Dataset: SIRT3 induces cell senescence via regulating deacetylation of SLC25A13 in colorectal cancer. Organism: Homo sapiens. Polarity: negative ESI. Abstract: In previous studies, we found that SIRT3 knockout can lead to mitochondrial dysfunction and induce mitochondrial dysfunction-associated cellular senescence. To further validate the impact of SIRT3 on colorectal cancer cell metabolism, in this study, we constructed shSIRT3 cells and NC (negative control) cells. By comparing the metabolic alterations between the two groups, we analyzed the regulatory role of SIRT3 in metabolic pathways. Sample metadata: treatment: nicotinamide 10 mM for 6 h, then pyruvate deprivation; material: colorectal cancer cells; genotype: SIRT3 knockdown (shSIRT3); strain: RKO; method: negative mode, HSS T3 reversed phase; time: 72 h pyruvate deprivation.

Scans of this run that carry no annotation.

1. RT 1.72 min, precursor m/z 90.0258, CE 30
VERY STRONG at m/z 90.0259.
WEAK at m/z 72.0153 88.0102 54.0672.

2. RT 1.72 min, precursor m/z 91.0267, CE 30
VERY STRONG at m/z 91.0267.
WEAK at m/z 89.0111 73.0162 62.9955 65.0127.

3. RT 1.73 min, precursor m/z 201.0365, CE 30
VERY STRONG at m/z 89.0226.
WEAK at m/z 201.0368 110.9681 90.0260.

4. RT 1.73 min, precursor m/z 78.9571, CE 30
VERY STRONG at m/z 78.9572.
WEAK at m/z 63.9607.

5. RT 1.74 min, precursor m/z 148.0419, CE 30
VERY STRONG at m/z 106.0266 89.0225.
MEDIUM at m/z 121.0281 130.0208 148.0411.
WEAK at m/z 87.0071 90.0257.

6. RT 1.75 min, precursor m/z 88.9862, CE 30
VERY STRONG at m/z 71.0120 87.0070.
STRONG at m/z 60.9913 88.9865 52.9244.

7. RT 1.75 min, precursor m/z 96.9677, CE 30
VERY STRONG at m/z 78.9572.
MEDIUM at m/z 96.9678.

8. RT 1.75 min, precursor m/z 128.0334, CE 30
VERY STRONG at m/z 128.0334.
MEDIUM at m/z 85.0278.
WEAK at m/z 101.0224 82.0279 84.0435.

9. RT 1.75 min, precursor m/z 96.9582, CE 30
VERY STRONG at m/z 78.9572.
STRONG at m/z 96.9582.

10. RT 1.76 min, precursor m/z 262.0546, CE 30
VERY STRONG at m/z 150.0403.
STRONG at m/z 89.0225.
MEDIUM at m/z 133.0137.
WEAK at m/z 262.0550 151.0451 172.0220.

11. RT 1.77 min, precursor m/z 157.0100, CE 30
VERY STRONG at m/z 89.0225.
WEAK at m/z 90.0259 96.9677.

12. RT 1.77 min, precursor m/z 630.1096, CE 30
VERY STRONG at m/z 323.0272.
STRONG at m/z 78.9572 96.9677.
MEDIUM at m/z 210.9998 324.0303.
WEAK at m/z 280.0215 111.0180 150.9782 138.9783.

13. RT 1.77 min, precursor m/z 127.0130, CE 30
VERY STRONG at m/z 127.0130.
STRONG at m/z 82.0281.
MEDIUM at m/z 84.0435.

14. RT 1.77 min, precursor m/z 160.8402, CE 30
VERY STRONG at m/z 160.8404.
MEDIUM at m/z 85.0276 73.0277 59.0121.
WEAK at m/z 131.0333 71.0120 87.0068 83.0119 89.0224 143.8633.

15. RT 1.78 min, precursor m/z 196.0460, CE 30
VERY STRONG at m/z 128.0334 160.8402 152.9026.
MEDIUM at m/z 78.9572 150.0408 152.8927 103.9182 61.9864 153.0649.
WEAK at m/z 122.8917.

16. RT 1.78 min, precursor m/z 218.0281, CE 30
VERY STRONG at m/z 150.0403.
MEDIUM at m/z 133.0137.
WEAK at m/z 151.0449 127.8684.

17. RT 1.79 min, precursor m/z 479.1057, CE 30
VERY STRONG at m/z 328.0572.
MEDIUM at m/z 359.9935 230.9519 67.9697 358.9872 238.0796 294.0689 78.9572 323.0269 329.0605.

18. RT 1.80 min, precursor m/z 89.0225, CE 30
VERY STRONG at m/z 89.0225.
WEAK at m/z 71.0120 60.9912 87.0069.

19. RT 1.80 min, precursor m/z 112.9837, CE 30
VERY STRONG at m/z 68.9940.
MEDIUM at m/z 112.9839.

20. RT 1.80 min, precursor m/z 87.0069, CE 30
VERY STRONG at m/z 87.0069.
WEAK at m/z 69.3295 59.0121 50.4077.

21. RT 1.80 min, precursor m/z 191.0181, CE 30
VERY STRONG at m/z 111.0069.
STRONG at m/z 87.0069 102.9469 85.0276 191.0182.
MEDIUM at m/z 146.9368 129.0175.
WEAK at m/z 112.0103 57.0329 68.0762.

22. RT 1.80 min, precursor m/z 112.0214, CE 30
VERY STRONG at m/z 68.9940.
MEDIUM at m/z 112.0216.

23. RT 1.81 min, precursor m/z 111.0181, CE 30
VERY STRONG at m/z 111.0181.
WEAK at m/z 68.7663.

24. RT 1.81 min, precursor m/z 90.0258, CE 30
VERY STRONG at m/z 90.0259.
WEAK at m/z 72.0153 88.0100 60.9912 61.9948 62.9955.

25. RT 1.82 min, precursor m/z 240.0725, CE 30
VERY STRONG at m/z 128.0334 89.0225 78.9572.
STRONG at m/z 150.0402 221.9262.
MEDIUM at m/z 195.9221 96.9675 172.0226 183.8853 150.9235.

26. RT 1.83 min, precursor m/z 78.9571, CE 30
VERY STRONG at m/z 78.9572.
WEAK at m/z 63.9607.

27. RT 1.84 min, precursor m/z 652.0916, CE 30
VERY STRONG at m/z 328.0570 323.0270.
STRONG at m/z 78.9572 96.9677.
MEDIUM at m/z 346.0545 408.0234 306.0751 294.0699 329.0594 238.0798.

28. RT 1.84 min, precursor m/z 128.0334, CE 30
VERY STRONG at m/z 128.0334.
WEAK at m/z 85.0277 82.0278 101.0225 84.0438.

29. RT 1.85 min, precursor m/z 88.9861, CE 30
VERY STRONG at m/z 60.9913 71.0120 87.0069 88.9859.

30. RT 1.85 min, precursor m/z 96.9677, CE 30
VERY STRONG at m/z 78.9572.
MEDIUM at m/z 96.9678.

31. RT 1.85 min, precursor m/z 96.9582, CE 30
VERY STRONG at m/z 78.9572.
STRONG at m/z 96.9582.

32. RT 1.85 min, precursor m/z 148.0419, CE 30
VERY STRONG at m/z 106.0265 89.0226.
STRONG at m/z 121.0273.
MEDIUM at m/z 130.0204 100.0387 148.0408 115.0073 134.0219.

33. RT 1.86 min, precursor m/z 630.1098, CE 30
VERY STRONG at m/z 323.0272.
STRONG at m/z 78.9572 96.9677.
MEDIUM at m/z 210.9997 324.0302.
WEAK at m/z 280.0218 111.0181 150.9783 138.9785.

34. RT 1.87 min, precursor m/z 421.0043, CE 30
VERY STRONG at m/z 323.0272 96.9582 78.9572.
STRONG at m/z 377.9543 96.9678.
MEDIUM at m/z 393.9496 210.9995 235.9167 67.9266 196.8928.

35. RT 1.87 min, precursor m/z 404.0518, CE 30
VERY STRONG at m/z 96.9582.
MEDIUM at m/z 306.0758 143.0441.
WEAK at m/z 128.0334 78.9572 346.0546 272.0861.

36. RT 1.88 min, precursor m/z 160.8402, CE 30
VERY STRONG at m/z 160.8403.
MEDIUM at m/z 73.0277 85.0276.
WEAK at m/z 59.0121 131.0331 71.0121 89.0224 83.0120 143.8631 87.0067.

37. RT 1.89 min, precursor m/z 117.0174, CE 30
VERY STRONG at m/z 73.0277.
STRONG at m/z 117.0174.
MEDIUM at m/z 99.9240 74.0229 99.0068 72.0073.
WEAK at m/z 74.0309 59.0120.

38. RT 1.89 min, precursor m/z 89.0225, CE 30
VERY STRONG at m/z 89.0225.
MEDIUM at m/z 60.9913.
WEAK at m/z 87.0068 71.0120.

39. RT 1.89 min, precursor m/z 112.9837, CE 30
VERY STRONG at m/z 68.9940.
MEDIUM at m/z 112.9838.

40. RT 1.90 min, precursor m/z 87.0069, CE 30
VERY STRONG at m/z 87.0069.
MEDIUM at m/z 69.3295.
WEAK at m/z 59.0120 81.3132 62.2663 64.6997 72.2379.

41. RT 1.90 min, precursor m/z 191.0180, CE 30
VERY STRONG at m/z 111.0069 102.9469.
STRONG at m/z 87.0069 146.9368 85.0276.
MEDIUM at m/z 191.0182 129.0173.
WEAK at m/z 58.9571 112.0102 57.0328.

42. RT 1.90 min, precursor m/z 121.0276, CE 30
VERY STRONG at m/z 121.0276.
MEDIUM at m/z 94.0279.
WEAK at m/z 61.9866 108.0198 66.0331.

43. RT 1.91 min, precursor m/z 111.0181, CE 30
VERY STRONG at m/z 111.0181.
WEAK at m/z 68.7683 96.8372 68.7648.

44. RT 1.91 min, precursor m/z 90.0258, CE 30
VERY STRONG at m/z 90.0259.
WEAK at m/z 60.9912 69.0962 72.0153 88.0103 62.9955 61.9947.

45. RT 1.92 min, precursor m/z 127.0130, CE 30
VERY STRONG at m/z 127.0131 82.0281 68.0863 84.0437 68.0904.
MEDIUM at m/z 82.0323.

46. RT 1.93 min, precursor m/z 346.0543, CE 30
VERY STRONG at m/z 78.9572.
STRONG at m/z 346.0544 96.9677.
MEDIUM at m/z 134.0454 210.9999.
WEAK at m/z 150.9784 138.9784.

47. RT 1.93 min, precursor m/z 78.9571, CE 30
VERY STRONG at m/z 78.9572.
WEAK at m/z 63.9608 68.5468.

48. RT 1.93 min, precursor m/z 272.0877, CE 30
VERY STRONG at m/z 143.0444 128.0334.
MEDIUM at m/z 210.0869 99.0545 272.0877 74.0229 179.0445 254.0770 86.0229 146.0440.

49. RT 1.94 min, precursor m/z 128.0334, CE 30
VERY STRONG at m/z 128.0334.
WEAK at m/z 85.0278 82.0279 101.0228.

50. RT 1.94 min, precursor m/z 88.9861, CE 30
VERY STRONG at m/z 60.9914 88.9861 71.0119.
STRONG at m/z 87.0069.

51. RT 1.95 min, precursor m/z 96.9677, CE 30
VERY STRONG at m/z 78.9572.
MEDIUM at m/z 96.9678.

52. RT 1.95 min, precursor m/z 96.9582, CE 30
VERY STRONG at m/z 78.9572 96.9582.

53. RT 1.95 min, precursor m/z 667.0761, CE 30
VERY STRONG at m/z 359.9938 230.9518.
MEDIUM at m/z 358.9867 262.9420 360.9981.
WEAK at m/z 314.9968 315.9992 231.9538 96.9676 326.0076.

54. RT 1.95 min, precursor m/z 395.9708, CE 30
VERY STRONG at m/z 230.9518 359.9944.
STRONG at m/z 262.9418.
MEDIUM at m/z 328.0569 350.0389 360.9971 304.0526 231.9539.
WEAK at m/z 358.9889 160.0055.

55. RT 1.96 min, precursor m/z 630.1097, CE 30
VERY STRONG at m/z 323.0273.
STRONG at m/z 78.9572 96.9678.
MEDIUM at m/z 210.9997 324.0300.
WEAK at m/z 280.0216 111.0179 150.9783 138.9782.

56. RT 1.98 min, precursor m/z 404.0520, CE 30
VERY STRONG at m/z 96.9583.
MEDIUM at m/z 306.0754.
WEAK at m/z 143.0444 128.0333 78.9572 272.0871 346.0544 254.0769.

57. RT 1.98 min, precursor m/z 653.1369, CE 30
VERY STRONG at m/z 346.0545 78.9572.
MEDIUM at m/z 96.9678 306.0753 347.0543 211.0002 329.0607.
WEAK at m/z 328.0573 143.0446 134.0454.

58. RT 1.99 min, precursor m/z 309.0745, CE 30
VERY STRONG at m/z 143.0444 309.0756 144.0481 128.0334.
STRONG at m/z 273.0905 129.0370 211.0903 255.0805 211.0000 74.0230.

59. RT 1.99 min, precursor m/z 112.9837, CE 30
VERY STRONG at m/z 68.9940.
MEDIUM at m/z 112.9839.
WEAK at m/z 69.0328 85.0275.

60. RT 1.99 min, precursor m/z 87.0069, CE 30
VERY STRONG at m/z 87.0069.
MEDIUM at m/z 68.0877 68.0836.
WEAK at m/z 59.0122 82.0584.

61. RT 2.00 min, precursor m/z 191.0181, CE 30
VERY STRONG at m/z 111.0069 102.9469.
STRONG at m/z 87.0069 146.9367 85.0276.
MEDIUM at m/z 191.0182 129.0174 112.0102.
WEAK at m/z 87.9234 58.9572.

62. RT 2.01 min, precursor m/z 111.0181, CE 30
VERY STRONG at m/z 111.0181.
WEAK at m/z 69.0969 69.1001 78.9570 58.9379.

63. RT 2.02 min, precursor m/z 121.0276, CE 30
VERY STRONG at m/z 121.0276.
MEDIUM at m/z 94.0280.
WEAK at m/z 108.0195 66.0330 93.0329.

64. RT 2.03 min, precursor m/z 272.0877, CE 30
VERY STRONG at m/z 143.0444 128.0334.
MEDIUM at m/z 99.0545 272.0876 210.0869 74.0229 179.0445 254.0770 86.0229 146.0440.

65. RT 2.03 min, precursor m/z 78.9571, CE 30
VERY STRONG at m/z 78.9572.
WEAK at m/z 63.9608.

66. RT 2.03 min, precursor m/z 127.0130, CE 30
VERY STRONG at m/z 82.0281 127.0128.
STRONG at m/z 84.0436.
MEDIUM at m/z 125.1153.

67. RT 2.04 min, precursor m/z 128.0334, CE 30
VERY STRONG at m/z 128.0334.
WEAK at m/z 82.0278 85.0276 101.0222.

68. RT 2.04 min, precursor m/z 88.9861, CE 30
VERY STRONG at m/z 60.9914 88.9861.
STRONG at m/z 71.0121 87.0069.

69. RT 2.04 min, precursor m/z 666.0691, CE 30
VERY STRONG at m/z 358.9867.
STRONG at m/z 359.9939 230.9518 314.9968.
MEDIUM at m/z 232.9436 237.0189 214.9328 228.9487.
WEAK at m/z 271.0067 281.0091.

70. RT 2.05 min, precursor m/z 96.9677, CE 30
VERY STRONG at m/z 78.9572.
MEDIUM at m/z 96.9678.

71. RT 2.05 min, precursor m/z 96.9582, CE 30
VERY STRONG at m/z 78.9572 96.9582.

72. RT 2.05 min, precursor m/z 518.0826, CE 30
VERY STRONG at m/z 96.9677.
STRONG at m/z 306.0753 78.9572 518.0837 143.0443.
MEDIUM at m/z 128.0332 160.0055 272.0878 420.1074 324.1187.

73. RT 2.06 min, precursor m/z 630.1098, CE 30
VERY STRONG at m/z 323.0272.
STRONG at m/z 78.9572 96.9677.
MEDIUM at m/z 210.9998 324.0300.
WEAK at m/z 280.0212 111.0180 150.9783 138.9783.

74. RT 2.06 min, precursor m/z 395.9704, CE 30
VERY STRONG at m/z 230.9518 359.9944.
MEDIUM at m/z 262.9418 328.0573 350.0393 360.9966 231.9540 304.0511.
WEAK at m/z 358.9904 326.0071.

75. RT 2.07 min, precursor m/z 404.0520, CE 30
VERY STRONG at m/z 96.9582.
MEDIUM at m/z 306.0755 128.0334.
WEAK at m/z 143.0445 67.9259 272.0873.

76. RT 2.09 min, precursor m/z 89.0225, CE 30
VERY STRONG at m/z 89.0226.
MEDIUM at m/z 60.9913 68.0861.
WEAK at m/z 87.0069 71.0120.

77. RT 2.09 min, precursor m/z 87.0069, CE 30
VERY STRONG at m/z 87.0069.
MEDIUM at m/z 59.0120 69.3318.
WEAK at m/z 73.9128 64.2822.

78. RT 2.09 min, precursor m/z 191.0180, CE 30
VERY STRONG at m/z 111.0069.
STRONG at m/z 102.9469 87.0069 85.0276.
MEDIUM at m/z 191.0182 146.9368 129.0175.
WEAK at m/z 112.0103 57.0329 173.0073.

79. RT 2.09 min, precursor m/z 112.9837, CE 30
VERY STRONG at m/z 68.9939.
MEDIUM at m/z 69.0328 85.0276.
WEAK at m/z 112.9835 95.9502.

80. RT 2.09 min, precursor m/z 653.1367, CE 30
VERY STRONG at m/z 346.0544 78.9572.
MEDIUM at m/z 96.9677 306.0751 347.0537 210.9998.
WEAK at m/z 134.0452 143.0443 272.0876 150.9783.

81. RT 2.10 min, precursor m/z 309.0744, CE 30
VERY STRONG at m/z 143.0443 309.0753 144.0482 128.0335.
STRONG at m/z 273.0910 255.0805 129.0370 211.0904 74.0229 180.0475.

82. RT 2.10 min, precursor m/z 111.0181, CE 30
VERY STRONG at m/z 111.0181.
WEAK at m/z 69.0999 78.9571 67.0284 68.0123 69.0967 67.0173.

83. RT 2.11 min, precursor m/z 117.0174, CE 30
VERY STRONG at m/z 73.0277.
STRONG at m/z 117.0174.
MEDIUM at m/z 74.0229 99.9240 99.0069 72.0074.
WEAK at m/z 59.0120 74.0308 71.0482.

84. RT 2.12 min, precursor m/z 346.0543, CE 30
VERY STRONG at m/z 78.9572 346.0543.
STRONG at m/z 96.9677.
MEDIUM at m/z 134.0454 210.9997 150.9784.
WEAK at m/z 138.9782 192.9893.

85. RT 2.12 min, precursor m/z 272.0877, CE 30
VERY STRONG at m/z 143.0444.
STRONG at m/z 128.0334.
MEDIUM at m/z 272.0877 210.0871 99.0545 74.0229 179.0446 254.0771 86.0229 146.0439.

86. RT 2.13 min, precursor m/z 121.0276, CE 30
VERY STRONG at m/z 121.0276.
MEDIUM at m/z 94.0279.
WEAK at m/z 66.0330 108.0194.

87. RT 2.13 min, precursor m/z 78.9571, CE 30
VERY STRONG at m/z 78.9572.
WEAK at m/z 68.6262 63.9607.

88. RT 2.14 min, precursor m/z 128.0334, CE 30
VERY STRONG at m/z 128.0334.
WEAK at m/z 85.0276 82.0279 101.0225 84.0435.

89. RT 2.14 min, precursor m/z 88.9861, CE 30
VERY STRONG at m/z 60.9913 88.9862.
STRONG at m/z 71.0120.
MEDIUM at m/z 87.0070.
WEAK at m/z 59.0121.

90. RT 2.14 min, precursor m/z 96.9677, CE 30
VERY STRONG at m/z 78.9572.
MEDIUM at m/z 96.9678.

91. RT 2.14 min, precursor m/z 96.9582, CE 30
VERY STRONG at m/z 78.9572 96.9582.

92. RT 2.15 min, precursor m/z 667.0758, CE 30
VERY STRONG at m/z 359.9939 230.9519.
MEDIUM at m/z 358.9866 262.9420 360.9960.
WEAK at m/z 314.9971 231.9538 326.0056 316.0009 78.9572.

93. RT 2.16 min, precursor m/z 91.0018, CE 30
VERY STRONG at m/z 65.0128.
STRONG at m/z 62.9954 89.0113 76.0022 70.0948 52.0777.

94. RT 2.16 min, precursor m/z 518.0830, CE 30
VERY STRONG at m/z 96.9677 78.9572.
STRONG at m/z 306.0754 518.0828 143.0444.
MEDIUM at m/z 128.0335 420.1073 272.0875 160.0056 74.0229.

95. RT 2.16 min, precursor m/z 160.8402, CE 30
VERY STRONG at m/z 160.8404.
WEAK at m/z 85.0277 59.0121 73.0276 131.0332 71.0120 143.8635 89.0225 83.0118 87.0068.

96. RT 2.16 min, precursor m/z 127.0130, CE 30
VERY STRONG at m/z 82.0280 127.0132.
STRONG at m/z 84.0435.
MEDIUM at m/z 71.0403.

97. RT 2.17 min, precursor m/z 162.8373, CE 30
VERY STRONG at m/z 162.8374.
WEAK at m/z 119.0485 136.0384 61.9867 93.0329 120.0435 103.9185.

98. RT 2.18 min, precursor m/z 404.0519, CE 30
VERY STRONG at m/z 96.9583.
STRONG at m/z 346.0544 128.0336.
MEDIUM at m/z 78.9572 306.0748 146.0436.
WEAK at m/z 257.0760 358.9859 143.0445 275.0874.

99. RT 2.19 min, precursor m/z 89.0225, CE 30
VERY STRONG at m/z 89.0226.
MEDIUM at m/z 60.9914.
WEAK at m/z 71.0120 87.0068 59.0120.

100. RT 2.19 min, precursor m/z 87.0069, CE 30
VERY STRONG at m/z 87.0069.
MEDIUM at m/z 69.7141 59.0119.
WEAK at m/z 54.2458 57.4869 60.2019.
